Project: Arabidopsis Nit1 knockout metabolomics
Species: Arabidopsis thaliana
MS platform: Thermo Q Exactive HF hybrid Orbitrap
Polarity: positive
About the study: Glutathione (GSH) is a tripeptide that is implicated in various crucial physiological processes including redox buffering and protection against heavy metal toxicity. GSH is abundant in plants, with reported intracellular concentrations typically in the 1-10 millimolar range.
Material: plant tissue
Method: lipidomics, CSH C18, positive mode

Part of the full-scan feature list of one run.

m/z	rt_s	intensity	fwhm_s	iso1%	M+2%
770.0598	297	1.2e6	2	-	-
564.5067	297	1.2e6	2	-	-
759.6365	297	4.3e6	4	-	-
733.7346	297	1.6e6	2	-	-
784.6899	297	1.6e6	1	-	-
753.8590	297	1.0e6	5	-	-
734.6903	297	6.3e5	2	-	-
184.0736	298	4.6e6	3	-	-
311.2584	298	3.4e6	3	-	-
758.2025	298	2.4e6	3	124	-
741.3658	298	1.9e6	3	-	-
753.5505	298	1.0e6	8	-	-
759.9628	298	9.4e5	4	-	-
764.3405	299	1.9e6	5	-	-
233.6576	299	1.3e6	4	-	-
124.9999	299	1.1e6	3	-	-
263.2373	299	9.8e5	3	-	-
593.5152	299	2.4e6	3	-	-
304.2099	299	1.7e6	3	-	-
314.2774	300	2.3e6	5	-	-
576.5074	300	2.1e6	4	-	-
309.2427	300	2.0e6	3	-	-
692.5144	300	1.2e6	6	-	-
887.4966	300	9.7e5	2	37	-
765.6180	300	7.2e5	2	-	-
233.6645	300	7.1e5	3	-	-
339.2898	301	3.6e6	2	22	-
719.5901	301	1.6e6	4	-	-
783.5742	301	7.9e5	2	-	-
900.6339	301	7.4e5	2	-	-
573.4883	302	4.7e6	5	42	-
808.5463	302	4.5e6	3	57	-
192.6412	302	1.9e6	4	-	-
924.5206	302	1.7e6	5	-	-
383.3679	302	1.1e6	2	-	-
940.5151	302	9.9e5	2	-	-
405.2799	302	9.1e5	2	-	-
192.8922	302	8.8e5	3	-	-
778.5539	302	8.2e5	2	-	-
192.8973	302	5.6e5	4	-	-
608.5256	302	5.3e5	4	-	-
748.6123	302	5.3e5	2	-	-
801.6588	302	4.9e5	2	-	-
196.1487	302	5.3e6	4	13	-
196.3937	302	4.1e6	4	-	-
335.2584	302	3.6e6	5	26	-
536.1660	302	2.8e6	3	52	33
196.3995	302	2.7e6	4	-	-
923.5185	302	1.7e6	3	-	-
192.6467	302	1.2e6	4	-	-
219.0478	302	8.1e5	23	-	-
784.9798	302	6.1e5	3	-	-
160.0229	302	5.7e5	4	-	-
961.6664	303	3.2e6	4	32	-
404.7785	303	1.3e6	2	-	-
720.5552	303	1.0e6	2	66	-
261.2218	303	7.2e5	2	-	-
754.5378	304	1.4e6	4	57	-
909.5391	304	3.9e6	3	77	41
599.5042	304	3.4e6	4	49	27
792.5759	304	2.5e6	3	40	-
603.5352	304	2.2e6	3	47	-
712.4921	304	1.7e6	6	38	-
199.1448	304	1.6e6	4	-	-
756.5545	304	1.2e6	5	45	-
444.4205	304	1.1e6	2	-	-
199.1508	304	1.1e6	4	-	-
779.5683	304	1.0e6	2	-	-
156.1134	304	8.8e5	5	-	-
199.3957	304	8.6e5	3	-	-
689.4952	304	7.3e5	3	-	-
840.6132	304	7.1e5	2	-	-
791.5075	304	6.2e5	2	-	-
825.7483	304	6.1e5	2	-	-
199.4014	304	5.3e5	3	-	-
778.5425	304	5.2e5	2	-	-
761.2017	304	5.0e5	3	-	-
615.2456	304	1.2e6	2	31	-
925.5332	305	4.0e6	3	76	36
903.5642	305	2.5e6	3	63	21
209.0811	305	6.2e5	2	-	-
200.0741	305	5.3e5	7	-	-
824.6264	305	3.6e6	3	55	16
324.2173	305	3.6e6	5	17	-
339.2898	305	1.8e6	4	-	-
965.6182	305	1.4e6	4	54	-
236.1679	305	1.4e6	7	-	-
823.6057	305	1.1e6	3	-	-
905.5067	305	1.0e6	2	71	-
436.3426	305	9.7e5	4	-	-
301.1412	305	9.4e5	3	-	-
395.3678	305	9.1e5	3	-	-
907.5189	305	7.4e5	2	-	-
838.6427	305	6.4e5	2	-	-
478.3899	305	5.8e5	4	-	-
200.3839	305	5.6e5	3	-	-
760.2016	305	5.0e5	6	-	-
817.5230	306	1.3e6	5	58	25
300.1450	306	1.0e6	8	-	-
744.5550	306	4.2e6	3	51	-
586.4391	306	1.0e6	3	43	-
872.6393	306	9.5e5	3	73	-
510.5079	306	5.0e5	2	-	-
738.5053	307	3.7e6	5	51	-
924.2706	307	9.9e5	2	82	86
509.5045	307	9.0e5	3	-	-
764.5324	307	4.9e5	5	-	-
202.6469	307	5.1e5	3	-	-
214.1014	308	1.2e6	10	-	-
413.8017	308	7.9e5	3	-	-
716.8750	308	5.6e5	3	-	-
233.1123	308	5.3e5	3	-	-
730.5390	308	4.8e6	3	43	-
575.5036	308	4.5e6	4	40	-
179.1325	308	4.4e6	3	11	-
179.3782	308	2.8e6	3	-	-
179.3832	308	1.9e6	3	-	-
717.5859	308	1.8e6	3	-	-
179.6291	308	6.1e5	3	-	-
732.5540	309	4.7e6	4	48	13
554.5152	309	2.7e6	3	37	-
717.4521	309	1.6e6	3	-	-
986.6789	309	8.8e5	3	-	-
803.6286	309	7.5e5	3	-	-
784.9847	309	6.5e5	3	-	-
196.1488	309	5.3e6	3	13	-
923.5178	309	3.9e6	3	81	46
196.3936	309	3.7e6	3	-	-
196.3995	309	2.4e6	3	-	-
184.0736	309	1.2e6	3	-	-
922.6437	309	6.8e5	3	-	-
827.6009	309	5.7e5	4	-	-
806.5679	311	4.5e6	3	59	16
840.5875	311	4.3e6	3	61	-
601.5192	311	1.1e6	3	41	-
335.2585	311	1.0e6	3	-	-
895.5224	311	7.6e5	3	57	-
547.4003	311	6.2e5	2	-	-
240.1614	311	5.1e5	2	-	-
814.5605	311	4.0e6	3	58	13
392.7784	311	1.0e6	4	-	-
341.3056	311	9.4e5	4	-	-
160.0758	311	5.9e5	3	-	-
822.6101	312	5.3e6	4	53	17
556.5307	312	4.5e6	2	34	8
131.1626	312	1.4e6	16	-	-
643.5302	312	7.7e5	3	-	-
894.6226	312	6.8e5	3	51	-
185.6314	312	5.7e5	3	-	-
827.5649	312	2.1e6	2	48	-
765.5259	312	6.4e5	2	-	-
478.3894	312	5.9e5	2	-	-
987.6831	312	5.9e5	5	-	-
165.0913	312	5.1e5	2	-	-
801.5496	312	6.3e5	3	53	-
216.0951	313	8.9e5	16	-	-
991.6348	313	7.0e5	3	51	-
778.5960	313	6.2e5	3	46	-
517.4859	313	5.7e5	3	-	-
892.6511	313	5.2e5	3	77	-
480.5507	313	1.6e6	4	37	-
986.6799	313	9.2e5	4	-	-
794.5929	314	6.6e5	3	52	-
749.5339	315	3.1e6	6	44	-
227.1271	315	1.7e6	6	17	-
836.6381	315	1.5e6	3	53	-
850.6545	315	5.4e5	3	-	-
1008.6453	315	5.2e5	3	80	53
629.2256	315	5.1e5	4	-	-
226.8766	315	2.2e6	6	40	-
226.8838	315	1.5e6	5	36	-
994.6287	315	1.4e6	5	79	43
227.1344	315	1.1e6	5	-	-
906.5162	315	4.1e6	4	-	-
908.6096	316	1.1e6	3	-	-
214.0777	317	1.2e6	25	-	-
953.6166	317	4.3e6	3	50	21
771.5161	317	3.3e6	2	52	-
826.5961	317	1.2e6	4	44	-
214.1021	317	1.1e6	8	-	-
922.5052	317	7.4e5	3	38	-
281.1654	317	7.0e5	15	-	-
921.5039	317	6.5e5	3	-	-
193.1431	317	5.5e5	3	-	-
948.6626	318	2.7e6	3	61	21
484.4518	318	1.5e6	3	36	-
673.4818	318	1.2e6	2	57	-
671.4663	318	6.8e5	2	-	-
721.4800	318	6.5e5	3	38	-
699.4977	318	5.9e5	2	63	-
695.4645	318	1.6e6	2	40	-
575.5046	318	1.6e6	3	45	-
697.4807	318	9.2e5	2	40	-
603.5355	318	6.5e5	2	-	-
719.4646	318	5.9e5	2	25	-
690.5082	318	4.4e6	5	43	-
953.5302	318	3.8e6	3	80	42
704.5235	318	3.8e6	3	50	13
714.5077	318	2.3e6	6	-	-
580.4941	318	2.0e6	3	42	-
